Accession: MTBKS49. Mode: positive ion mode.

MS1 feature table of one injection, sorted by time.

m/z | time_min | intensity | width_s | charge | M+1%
178.992 | 9.89 | 4.8e1 | 26 | - | -
187.923 | 9.89 | 3.3e1 | 11 | - | -
125.965 | 9.89 | 5.4e1 | 67 | - | -
297.082 | 9.89 | 3.1e1 | 5 | - | -
114.957 | 9.89 | 2.9e1 | 11 | - | -
119.958 | 9.90 | 2.6e1 | 21 | - | -
622.281 | 9.90 | 2.4e1 | 3 | - | -
284.909 | 9.91 | 2.4e1 | 15 | - | -
210.189 | 9.92 | 2.9e1 | 7 | - | -
353.204 | 9.93 | 8.9e1 | 4 | - | -
332.280 | 9.93 | 2.6e1 | 5 | - | -
186.978 | 9.94 | 8.1e1 | 27 | - | -
153.127 | 9.94 | 5.2e1 | 27 | - | -
142.988 | 9.94 | 3.9e1 | 3 | - | -
186.003 | 9.94 | 2.8e1 | 7 | - | -
140.994 | 9.95 | 9.1e1 | 14 | - | -
133.974 | 9.96 | 4.1e1 | 13 | - | -
101.008 | 9.99 | 9.1e1 | 538 | - | -
111.117 | 10.00 | 6.1e1 | 24 | - | -
141.958 | 10.00 | 4.0e1 | 13 | - | -
293.205 | 10.00 | 2.3e1 | 5 | - | -
332.275 | 10.01 | 5.5e1 | 6 | - | -
415.203 | 10.01 | 4.1e1 | 8 | - | -
319.300 | 10.01 | 2.7e1 | 6 | - | -
154.965 | 10.02 | 5.2e1 | 10 | - | -
347.291 | 10.02 | 2.4e1 | 11 | - | -
176.952 | 10.02 | 2.4e1 | 3 | - | -
417.172 | 10.03 | 4.8e1 | 4 | - | -
199.168 | 10.03 | 4.1e1 | 9 | - | -
149.132 | 10.03 | 3.1e1 | 8 | - | -
373.156 | 10.03 | 2.5e1 | 7 | - | -
371.170 | 10.04 | 3.1e1 | 20 | - | -
124.962 | 10.04 | 3.1e1 | 22 | - | -
140.990 | 10.05 | 9.5e1 | 6 | - | -
142.991 | 10.05 | 3.6e1 | 4 | - | -
298.244 | 10.05 | 2.3e1 | 12 | - | -
417.175 | 10.06 | 4.7e1 | 7 | - | -
114.957 | 10.06 | 3.5e1 | 17 | - | -
164.985 | 10.06 | 2.9e1 | 23 | - | -
107.084 | 10.06 | 2.9e1 | 15 | - | -
341.262 | 10.06 | 2.6e1 | 5 | - | -
297.240 | 10.07 | 8.2e1 | 23 | - | -
177.053 | 10.07 | 6.5e1 | 14 | - | -
162.989 | 10.08 | 6.2e1 | 23 | - | -
354.211 | 10.09 | 3.7e1 | 15 | - | -
245.880 | 10.09 | 3.6e1 | 8 | - | -
338.234 | 10.10 | 8.5e1 | 22 | - | -
254.214 | 10.10 | 5.1e1 | 13 | - | -
341.266 | 10.10 | 3.7e1 | 4 | - | -
142.985 | 10.10 | 3.6e1 | 4 | - | -
367.141 | 10.10 | 2.7e1 | 10 | - | -
621.274 | 10.10 | 2.7e1 | 4 | - | -
174.960 | 10.10 | 2.7e1 | 15 | - | -
140.993 | 10.11 | 8.8e1 | 6 | - | -
187.925 | 10.11 | 2.7e1 | 10 | - | -
241.882 | 10.11 | 2.5e1 | 12 | - | -
108.906 | 10.11 | 2.4e1 | 14 | - | -
145.954 | 10.12 | 1.0e2 | 258 | - | -
186.979 | 10.12 | 7.1e1 | 3 | - | -
121.101 | 10.12 | 3.7e1 | 25 | - | -
297.083 | 10.12 | 3.3e1 | 6 | - | -
293.202 | 10.12 | 3.3e1 | 6 | - | -
151.094 | 10.12 | 2.9e1 | 8 | - | -
390.317 | 10.13 | 7.0e1 | 23 | - | -
141.983 | 10.13 | 4.0e1 | 15 | - | -
192.182 | 10.13 | 3.4e1 | 11 | - | -
281.054 | 10.13 | 2.7e1 | 8 | - | -
376.302 | 10.15 | 9.7e1 | 22 | - | -
341.266 | 10.16 | 5.0e1 | 9 | - | -
347.291 | 10.16 | 2.9e1 | 4 | - | -
243.881 | 10.16 | 5.9e1 | 4 | - | -
141.957 | 10.16 | 2.9e1 | 10 | - | -
476.274 | 10.17 | 4.8e1 | 12 | - | -
113.014 | 10.18 | 4.1e1 | 7 | - | -
397.230 | 10.19 | 7.1e1 | 22 | - | -
199.168 | 10.19 | 3.8e1 | 4 | - | -
297.078 | 10.19 | 3.5e1 | 4 | - | -
108.907 | 10.19 | 2.3e1 | 11 | - | -
142.991 | 10.20 | 3.2e1 | 6 | - | -
116.962 | 10.21 | 2.6e1 | 5 | - | -
243.883 | 10.22 | 6.5e1 | 19 | - | -
174.956 | 10.22 | 2.3e1 | 23 | - | -
158.962 | 10.22 | 4.2e1 | 15 | - | -
319.302 | 10.23 | 2.5e1 | 6 | - | -
108.518 | 10.23 | 2.4e1 | 4 | - | -
518.316 | 10.25 | 6.8e1 | 7 | - | -
254.217 | 10.25 | 5.3e1 | 10 | - | -
101.071 | 10.25 | 4.9e1 | 6 | - | -
181.121 | 10.26 | 6.7e1 | 16 | - | -
425.282 | 10.26 | 3.4e1 | 18 | - | -
133.933 | 10.26 | 3.0e1 | 6 | - | -
382.256 | 10.27 | 4.9e1 | 7 | - | -
332.275 | 10.27 | 4.6e1 | 7 | - | -
149.130 | 10.27 | 2.8e1 | 11 | - | -
354.208 | 10.27 | 2.7e1 | 6 | - | -
199.169 | 10.28 | 3.2e1 | 7 | - | -
213.147 | 10.29 | 8.5e1 | 27 | - | -
518.323 | 10.29 | 5.6e1 | 3 | - | -
153.959 | 10.31 | 2.7e1 | 10 | - | -
207.017 | 10.32 | 2.8e1 | 18 | - | -
245.877 | 10.32 | 2.8e1 | 3 | - | -
367.136 | 10.32 | 2.4e1 | 5 | - | -
281.054 | 10.32 | 2.3e1 | 4 | - | -
223.987 | 10.33 | 2.4e1 | 7 | - | -
349.126 | 10.35 | 2.7e1 | 3 | - | -
382.263 | 10.36 | 5.1e1 | 17 | - | -
346.292 | 10.36 | 4.5e1 | 5 | - | -
125.963 | 10.36 | 4.1e1 | 8 | - | -
332.279 | 10.36 | 2.4e1 | 4 | - | -
293.208 | 10.37 | 6.1e1 | 16 | - | -
174.956 | 10.37 | 2.6e1 | 9 | - | -
341.268 | 10.38 | 3.5e1 | 7 | - | -
186.979 | 10.39 | 7.3e1 | 15 | - | -
187.926 | 10.39 | 3.0e1 | 8 | - | -
153.125 | 10.39 | 2.8e1 | 4 | - | -
116.965 | 10.40 | 2.9e1 | 3 | - | -
102.094 | 10.40 | 2.5e1 | 10 | - | -
477.278 | 10.40 | 2.4e1 | 8 | - | -
316.317 | 10.41 | 4.3e1 | 5 | - | -
114.957 | 10.41 | 4.2e1 | 21 | - | -
133.930 | 10.42 | 3.0e1 | 7 | - | -
297.082 | 10.42 | 2.8e1 | 9 | - | -
284.905 | 10.42 | 2.5e1 | 5 | - | -
476.274 | 10.43 | 6.9e1 | 12 | - | -
142.987 | 10.43 | 4.1e1 | 6 | - | -
119.958 | 10.43 | 2.4e1 | 14 | - | -
178.988 | 10.43 | 3.8e1 | 31 | - | -
354.282 | 10.43 | 3.7e1 | 13 | - | -
113.963 | 10.43 | 3.7e1 | 12 | - | -
141.981 | 10.45 | 3.8e1 | 21 | - | -
397.377 | 10.45 | 3.2e1 | 6 | - | -
140.952 | 10.46 | 6.0e1 | 6 | - | -
140.993 | 10.47 | 1.0e2 | 17 | - | -
316.314 | 10.47 | 4.4e1 | 2 | - | -
359.240 | 10.47 | 3.1e1 | 11 | - | -
187.926 | 10.48 | 2.6e1 | 5 | - | -
376.303 | 10.49 | 4.1e1 | 4 | - | -
108.514 | 10.49 | 3.2e1 | 33 | - | -
158.964 | 10.49 | 3.3e1 | 3 | - | -
519.326 | 10.50 | 3.2e1 | 4 | - | -
140.949 | 10.52 | 4.8e1 | 5 | - | -
142.990 | 10.54 | 4.7e1 | 54 | - | -
245.876 | 10.54 | 3.9e1 | 14 | - | -
102.128 | 10.54 | 2.8e1 | 21 | - | -
112.516 | 10.55 | 3.6e1 | 13 | - | -
158.961 | 10.55 | 3.4e1 | 18 | - | -
176.954 | 10.55 | 2.5e1 | 3 | - | -
111.519 | 10.56 | 5.2e1 | 14 | - | -
108.517 | 10.56 | 2.9e1 | 7 | - | -
144.973 | 10.56 | 2.7e1 | 6 | - | -
113.966 | 10.57 | 3.0e1 | 5 | - | -
174.956 | 10.57 | 2.6e1 | 6 | - | -
181.120 | 10.58 | 6.1e1 | 9 | - | -
154.966 | 10.58 | 5.0e1 | 34 | - | -
316.314 | 10.59 | 3.5e1 | 4 | - | -
184.925 | 10.59 | 2.9e1 | 8 | - | -
186.982 | 10.60 | 6.2e1 | 5 | - | -
316.320 | 10.60 | 3.8e1 | 10 | - | -
397.382 | 10.60 | 2.6e1 | 9 | 1 | 38
133.931 | 10.61 | 3.4e1 | 18 | - | -
354.285 | 10.62 | 3.0e1 | 6 | - | -
297.080 | 10.63 | 2.8e1 | 13 | - | -
179.069 | 10.63 | 2.3e1 | 6 | - | -
100.956 | 10.64 | 3.3e1 | 12 | - | -
102.506 | 10.64 | 3.2e1 | 56 | - | -
284.908 | 10.65 | 2.5e1 | 4 | - | -
116.955 | 10.65 | 2.3e1 | 4 | - | -
141.955 | 10.65 | 2.8e1 | 13 | - | -
519.324 | 10.65 | 2.6e1 | 4 | - | -
156.990 | 10.65 | 2.4e1 | 24 | - | -
293.211 | 10.66 | 3.4e1 | 4 | - | -
108.907 | 10.66 | 2.4e1 | 5 | - | -
140.951 | 10.70 | 5.4e1 | 21 | - | -
245.880 | 10.70 | 3.8e1 | 8 | - | -
187.923 | 10.70 | 3.1e1 | 15 | - | -
182.964 | 10.71 | 6.8e1 | 7 | - | -
293.206 | 10.71 | 3.1e1 | 7 | - | -
116.961 | 10.72 | 2.9e1 | 6 | - | -
178.989 | 10.75 | 3.6e1 | 16 | - | -
141.955 | 10.75 | 2.8e1 | 4 | - | -
100.960 | 10.76 | 3.2e1 | 5 | - | -
125.965 | 10.76 | 4.0e1 | 10 | - | -
102.129 | 10.76 | 3.1e1 | 10 | - | -
281.048 | 10.76 | 2.3e1 | 10 | - | -
119.962 | 10.77 | 2.4e1 | 5 | - | -
476.280 | 10.80 | 2.6e1 | 6 | - | -
245.879 | 10.82 | 4.1e1 | 6 | - | -
174.958 | 10.82 | 2.7e1 | 12 | - | -
141.982 | 10.82 | 3.7e1 | 14 | - | -
518.319 | 10.84 | 6.3e1 | 6 | - | -
111.521 | 10.84 | 3.4e1 | 5 | - | -
284.910 | 10.85 | 2.4e1 | 4 | - | -
135.928 | 10.86 | 2.6e1 | 11 | - | -
141.958 | 10.87 | 3.3e1 | 5 | - | -
243.880 | 10.89 | 8.8e1 | 5 | - | -
154.966 | 10.89 | 5.5e1 | 35 | - | -
398.378 | 10.89 | 2.6e1 | 8 | - | -
156.992 | 10.90 | 2.4e1 | 4 | - | -
186.980 | 10.92 | 7.7e1 | 21 | - | -
156.988 | 10.92 | 2.8e1 | 18 | - | -
